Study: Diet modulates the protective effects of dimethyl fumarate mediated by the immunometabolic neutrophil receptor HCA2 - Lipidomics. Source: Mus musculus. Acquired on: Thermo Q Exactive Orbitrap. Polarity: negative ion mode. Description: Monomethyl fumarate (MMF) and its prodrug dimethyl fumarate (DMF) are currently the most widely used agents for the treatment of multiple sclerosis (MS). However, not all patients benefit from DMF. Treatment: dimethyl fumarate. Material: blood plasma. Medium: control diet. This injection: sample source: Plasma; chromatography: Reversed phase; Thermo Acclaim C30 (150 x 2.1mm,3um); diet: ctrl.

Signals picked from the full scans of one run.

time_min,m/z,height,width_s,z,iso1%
21.37,429.151,5.0e4,14,1,26
21.37,497.139,4.8e4,14,-,-
21.37,428.070,4.5e4,8,-,-
21.37,686.426,4.3e4,14,1,43
21.37,420.842,4.2e4,11,-,-
21.37,854.591,3.9e4,11,1,57
21.37,850.563,3.9e4,11,1,42
21.41,656.886,1.2e5,11,-,-
21.41,724.874,7.2e4,11,-,-
21.41,670.902,5.8e4,11,-,-
21.41,378.154,5.6e4,11,-,-
21.41,578.870,5.3e4,11,-,-
21.41,510.882,5.2e4,11,-,-
21.41,792.862,4.7e4,8,-,-
21.41,738.890,4.3e4,8,-,-
21.41,565.126,4.1e4,11,-,-
21.41,1111.937,4.0e4,27,1,70
21.41,646.858,3.7e4,11,-,-
21.41,1554.151,3.7e4,14,1,102
21.46,1486.164,2.3e5,17,1,104
21.46,960.897,8.0e4,17,1,67
21.64,677.682,4.7e4,66,1,44
21.73,520.911,6.3e5,11,1,11
21.73,656.887,4.5e5,11,1,10
21.73,602.915,3.4e5,11,1,10
21.73,724.874,3.0e5,11,1,13
21.73,534.927,2.2e5,14,1,11
21.73,670.903,2.2e5,11,1,12
21.73,578.870,2.1e5,11,-,-
21.73,792.862,1.8e5,11,1,15
21.73,325.185,1.8e5,449,1,21
21.73,738.890,1.7e5,11,-,-
21.73,646.858,1.6e5,11,-,-
21.73,510.882,1.5e5,11,-,-
21.73,1554.228,1.4e5,17,1,103
21.73,714.845,1.2e5,11,-,-
21.73,311.169,1.1e5,379,-,-
21.73,860.850,1.0e5,11,-,-
21.73,806.878,1.0e5,11,-,-
21.73,384.936,8.9e4,11,-,-
21.73,565.127,8.5e4,11,1,19
21.73,378.154,8.4e4,14,1,41
21.73,316.948,8.2e4,11,-,-
21.73,782.833,8.1e4,11,-,-
21.73,874.866,7.6e4,11,-,-
21.73,497.139,7.6e4,14,1,26
21.73,315.042,7.6e4,85,-,-
21.73,592.886,7.3e4,11,-,-
21.73,928.838,6.9e4,11,-,-
21.73,633.115,6.9e4,11,-,-
21.73,660.874,6.7e4,11,-,-
21.73,580.867,6.1e4,11,-,-
21.73,429.151,6.1e4,14,-,-
21.73,701.102,6.0e4,11,-,-
21.73,698.875,5.9e4,11,-,-
21.73,850.821,5.8e4,11,-,-
21.73,728.861,5.8e4,11,-,-
21.73,616.930,5.7e4,11,-,-
21.73,630.887,5.2e4,14,-,-
21.73,942.854,5.2e4,11,-,-
21.73,632.926,5.1e4,11,-,-
21.73,524.898,5.1e4,11,-,-
21.73,769.090,4.9e4,17,-,-
21.73,796.848,4.8e4,11,-,-
21.73,648.855,4.8e4,11,-,-
21.73,996.825,4.7e4,11,-,-
21.73,512.879,4.7e4,11,-,-
21.73,548.943,4.6e4,11,-,-
21.73,564.938,4.6e4,11,-,-
21.73,837.077,4.5e4,17,-,-
21.73,684.918,4.2e4,11,-,-
21.73,716.843,4.0e4,11,-,-
21.73,568.841,3.7e4,17,-,-
21.73,1010.841,3.6e4,11,-,-
21.73,351.135,3.6e4,14,-,-
21.73,752.906,3.6e4,17,-,-
22.06,497.140,8.6e4,228,1,22
22.06,378.154,6.8e4,36,-,-
22.06,429.151,5.9e4,288,1,22
22.11,578.871,2.9e5,204,1,10
22.11,646.859,2.8e5,181,1,10
22.11,714.846,2.8e5,244,1,12
22.11,782.834,2.3e5,198,-,-
22.11,510.883,2.0e5,204,1,10
22.11,592.886,1.1e5,170,-,-
22.11,673.877,1.1e5,473,1,24
22.11,660.874,1.1e5,160,-,-
22.11,698.875,1.0e5,143,-,-
22.11,630.888,1.0e5,137,-,-
22.11,537.902,9.8e4,262,-,-
22.11,565.127,9.4e4,250,1,23
22.11,793.868,8.8e4,203,-,-
22.11,701.103,7.8e4,200,-,-
22.11,524.899,6.8e4,77,-,-
22.11,564.938,6.7e4,154,-,-
22.11,700.914,6.4e4,171,-,-
22.11,704.819,6.0e4,60,-,-
22.11,780.879,5.4e4,147,-,-
22.11,562.900,5.2e4,42,-,-
22.11,619.906,4.8e4,197,-,-
